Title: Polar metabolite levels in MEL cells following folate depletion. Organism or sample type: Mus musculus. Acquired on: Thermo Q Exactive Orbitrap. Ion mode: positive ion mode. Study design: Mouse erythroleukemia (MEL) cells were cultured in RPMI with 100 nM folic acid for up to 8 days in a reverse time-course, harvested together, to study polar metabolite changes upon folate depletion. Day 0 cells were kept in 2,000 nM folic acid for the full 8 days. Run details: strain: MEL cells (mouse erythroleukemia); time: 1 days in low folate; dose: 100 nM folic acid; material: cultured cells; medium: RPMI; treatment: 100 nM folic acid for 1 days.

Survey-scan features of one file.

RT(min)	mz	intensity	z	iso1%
14.18	253.096	9.3e4	-	-
14.18	185.184	5.9e4	-	-
14.21	186.196	1.7e5	-	-
14.21	218.186	1.0e5	-	-
14.21	153.051	5.9e4	-	-
14.23	245.233	2.0e5	-	-
14.23	436.342	1.9e5	-	-
14.23	235.057	9.7e4	-	-
14.23	91.743	8.9e4	-	-
14.23	391.052	8.2e4	-	-
14.26	219.083	3.8e5	-	-
14.26	292.197	1.0e5	-	-
14.26	185.165	7.0e4	-	-
14.26	300.645	6.0e4	-	-
14.26	286.212	5.8e4	-	-
14.28	173.103	4.2e5	-	-
14.28	175.180	2.6e5	-	-
14.28	174.088	2.2e5	-	-
14.28	120.102	7.6e4	-	-
14.30	112.087	6.3e5	-	-
14.30	714.726	3.9e5	-	-
14.30	779.608	2.7e5	-	-
14.30	131.101	1.5e5	-	-
14.30	779.699	1.5e5	-	-
14.30	114.055	1.0e5	-	-
14.30	82.014	1.0e5	-	-
14.30	228.232	9.8e4	-	-
14.30	185.119	8.2e4	-	-
14.33	219.109	6.0e5	-	-
14.33	386.206	5.7e5	1	13
14.33	70.065	5.7e5	-	-
14.33	371.212	5.0e5	1	11
14.33	146.092	2.0e5	-	-
14.33	254.092	1.9e5	-	-
14.33	393.194	1.8e5	-	-
14.33	184.130	1.6e5	-	-
14.33	213.075	1.5e5	-	-
14.33	779.790	1.4e5	-	-
14.33	150.112	1.1e5	-	-
14.33	241.065	9.7e4	-	-
14.33	247.176	9.2e4	-	-
14.33	207.109	8.9e4	-	-
14.33	112.112	8.7e4	-	-
14.33	235.098	7.7e4	-	-
14.33	73.063	7.5e4	-	-
14.33	313.075	6.3e4	-	-
14.33	409.158	6.1e4	-	-
14.33	156.149	6.0e4	-	-
14.35	158.092	5.8e5	-	-
14.35	714.810	4.0e5	-	-
14.35	138.105	4.0e5	-	-
14.35	116.071	3.6e5	-	-
14.35	145.108	3.5e5	-	-
14.35	714.976	2.5e5	-	-
14.35	129.113	2.4e5	-	-
14.35	359.238	2.2e5	-	-
14.35	136.103	1.6e5	-	-
14.35	148.108	1.2e5	-	-
14.35	558.986	1.2e5	-	-
14.35	933.407	1.2e5	-	-
14.35	157.108	1.1e5	-	-
14.35	128.082	9.9e4	-	-
14.35	381.220	7.9e4	-	-
14.35	74.024	7.7e4	-	-
14.35	235.047	5.6e4	-	-
14.38	779.426	1.9e5	-	-
14.38	175.183	1.7e5	-	-
14.38	175.101	9.5e4	-	-
14.38	580.955	8.7e4	-	-
14.40	184.124	4.8e5	-	-
14.40	175.130	3.2e5	-	-
14.40	238.115	1.2e5	-	-
14.40	175.134	8.9e4	-	-
14.40	227.175	7.6e4	-	-
14.40	213.066	6.2e4	-	-
14.45	428.036	1.1e5	-	-
14.45	539.992	6.9e4	-	-
14.47	215.223	7.4e4	-	-
14.47	91.743	6.9e4	-	-
14.47	374.903	5.8e4	-	-
14.47	83.060	5.6e4	-	-
14.50	182.165	2.1e5	-	-
14.50	212.164	6.5e4	-	-
14.52	779.700	2.1e5	-	-
14.52	136.022	5.6e4	-	-
14.55	437.345	6.6e4	-	-
14.65	202.180	4.2e5	-	-
14.65	779.517	2.0e5	-	-
14.65	175.180	8.7e4	-	-
14.65	120.102	7.1e4	-	-
14.67	714.391	1.1e5	2	93
14.67	779.425	8.7e4	-	-
14.67	241.154	7.0e4	-	-
14.67	227.175	6.6e4	-	-
14.70	252.163	1.8e5	-	-
14.72	144.982	5.7e5	-	-
14.72	210.196	2.2e5	-	-
14.72	340.268	7.2e4	-	-
14.77	175.112	8.8e4	-	-
14.77	779.336	7.3e4	-	-
14.80	714.977	7.6e4	-	-
14.80	217.191	7.5e4	-	-
14.80	779.426	7.1e4	-	-
14.90	151.096	7.2e4	-	-
14.90	148.060	6.0e4	-	-
14.92	339.264	3.1e5	-	-
15.07	184.181	4.3e5	-	-
15.07	154.044	3.0e5	-	-
15.07	714.976	6.5e4	-	-
15.07	145.170	5.6e4	-	-
15.15	289.248	1.0e5	-	-
15.15	156.077	9.8e4	-	-
15.15	230.139	5.6e4	-	-
15.25	159.149	2.4e5	1	10
15.25	156.149	8.7e4	-	-
15.25	779.427	8.0e4	-	-
15.25	158.118	6.4e4	-	-
15.35	75.100	2.5e5	-	-
15.40	228.232	7.2e4	-	-
15.42	198.112	5.8e4	-	-
15.45	148.097	6.4e4	-	-
15.45	257.932	7.0e4	-	-
15.47	257.153	8.2e4	-	-
15.47	285.199	6.0e4	-	-
15.82	116.045	5.6e4	-	-
15.90	270.148	6.8e4	-	-
15.90	714.726	5.9e4	-	-
16.10	185.165	7.1e4	-	-
16.13	176.139	7.4e4	-	-
16.23	164.067	7.0e4	-	-
16.55	287.244	2.7e5	-	-
17.23	159.168	1.2e5	-	-
17.36	157.133	1.9e5	1	11
17.39	144.138	8.7e4	-	-
17.39	179.990	5.7e4	-	-
17.44	233.967	8.6e4	-	-
17.59	346.982	6.9e4	-	-
17.76	155.990	7.4e4	-	-
18.09	351.937	1.2e5	-	-
18.27	297.960	5.8e4	-	-
18.30	273.960	1.1e5	-	-
18.32	197.017	1.8e5	-	-
18.32	120.024	8.1e4	-	-
18.34	152.047	7.6e5	-	-
18.34	174.001	8.7e4	-	-
18.34	145.019	6.4e4	-	-
18.35	374.903	1.2e5	-	-
18.37	143.040	6.0e5	1	5
18.37	143.154	2.0e5	-	-
18.37	198.001	1.3e5	-	-
18.37	119.040	1.2e5	-	-
18.37	102.013	8.0e4	-	-
18.39	257.153	7.2e4	-	-
18.44	181.939	9.1e4	-	-
18.52	89.107	2.0e5	-	-
18.52	296.926	1.1e5	-	-
18.57	218.949	7.6e4	-	-
18.67	250.051	6.6e4	-	-
18.69	147.168	2.4e5	-	-
18.74	162.929	2.7e5	-	-
18.74	126.055	7.8e4	-	-
18.74	263.146	7.2e4	-	-
18.74	128.071	6.6e4	-	-
18.74	217.104	5.9e4	-	-
18.77	144.927	3.2e5	-	-
18.77	180.964	2.7e5	-	-
18.77	162.953	1.8e5	-	-
18.77	125.071	1.3e5	-	-
18.79	202.921	3.6e5	-	-
18.79	206.943	2.6e5	-	-
18.79	166.951	6.5e4	-	-
18.79	378.905	8.7e4	-	-
18.81	128.946	2.9e5	-	-
18.81	226.936	1.3e5	-	-
18.81	485.899	6.3e4	-	-
18.81	356.856	5.6e4	-	-
18.84	444.851	1.8e5	-	-
18.84	186.944	1.6e5	-	-
18.84	358.880	1.3e5	-	-
18.84	590.807	1.1e5	-	-
18.84	398.840	5.6e4	-	-
18.84	399.346	5.6e4	-	-
18.86	234.077	6.5e5	-	-
18.86	128.947	5.2e5	-	-
18.86	212.032	3.2e5	-	-
18.86	128.904	2.7e5	-	-
18.86	129.001	2.6e5	-	-
18.86	312.907	2.6e5	-	-
18.86	166.975	1.1e5	-	-
18.86	290.884	1.1e5	-	-
18.86	316.188	8.7e4	-	-
18.86	272.915	8.2e4	-	-
18.86	120.972	8.1e4	-	-
18.86	329.891	7.2e4	-	-
18.86	520.338	7.2e4	-	-
18.88	115.123	3.6e5	-	-
18.88	234.902	2.2e5	-	-
18.88	908.745	2.1e5	-	-
18.88	319.894	1.0e5	-	-
18.88	256.058	7.7e4	-	-
